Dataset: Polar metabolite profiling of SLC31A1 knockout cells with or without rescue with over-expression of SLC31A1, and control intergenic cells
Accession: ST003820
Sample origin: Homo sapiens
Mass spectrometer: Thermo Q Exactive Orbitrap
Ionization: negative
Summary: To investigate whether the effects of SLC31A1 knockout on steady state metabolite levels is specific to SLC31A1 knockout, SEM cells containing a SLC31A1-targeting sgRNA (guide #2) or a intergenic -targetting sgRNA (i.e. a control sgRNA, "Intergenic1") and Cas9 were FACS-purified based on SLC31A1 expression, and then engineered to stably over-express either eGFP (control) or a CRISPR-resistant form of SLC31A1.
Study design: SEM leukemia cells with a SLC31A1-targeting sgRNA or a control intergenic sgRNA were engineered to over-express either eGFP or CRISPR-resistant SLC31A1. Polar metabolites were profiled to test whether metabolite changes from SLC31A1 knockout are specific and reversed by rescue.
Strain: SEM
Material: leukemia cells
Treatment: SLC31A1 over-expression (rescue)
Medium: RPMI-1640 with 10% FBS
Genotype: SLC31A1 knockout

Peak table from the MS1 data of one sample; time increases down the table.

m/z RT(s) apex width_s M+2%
264.078 455 4.6e5 8 -
531.970 455 4.0e5 15 46
197.977 455 3.4e5 6 -
229.959 455 3.2e5 14 -
265.074 456 2.0e6 7 -
96.978 457 1.3e6 49 -
203.037 457 1.2e6 26 -
276.041 457 5.1e5 13 35
223.046 457 4.2e5 19 -
285.054 457 3.8e5 6 -
262.950 457 3.7e5 11 -
212.076 457 3.7e5 13 -
217.016 457 3.1e5 21 -
277.037 458 2.4e6 12 -
189.021 458 8.7e5 16 -
217.083 458 3.2e5 10 -
181.070 460 9.2e5 16 -
202.049 460 5.1e5 10 -
189.091 460 4.8e5 16 -
219.118 460 3.7e5 14 -
283.264 460 3.6e5 45 -
75.009 461 2.8e6 29 -
72.993 461 1.9e6 60 -
275.022 461 1.2e6 20 -
105.014 461 7.5e5 11 -
337.059 461 6.7e5 17 -
105.025 461 4.6e5 14 -
138.002 461 3.5e5 54 -
154.996 461 3.2e5 14 -
183.041 461 3.2e5 21 -
341.019 461 3.2e5 11 -
278.999 461 3.1e5 17 -
297.009 462 1.4e6 20 -
131.016 463 1.2e6 21 -
207.997 463 1.1e6 21 -
330.980 463 8.3e5 16 -
101.005 463 4.2e5 18 -
145.012 463 4.1e5 14 -
301.085 463 3.5e5 11 -
273.041 464 4.0e5 19 -
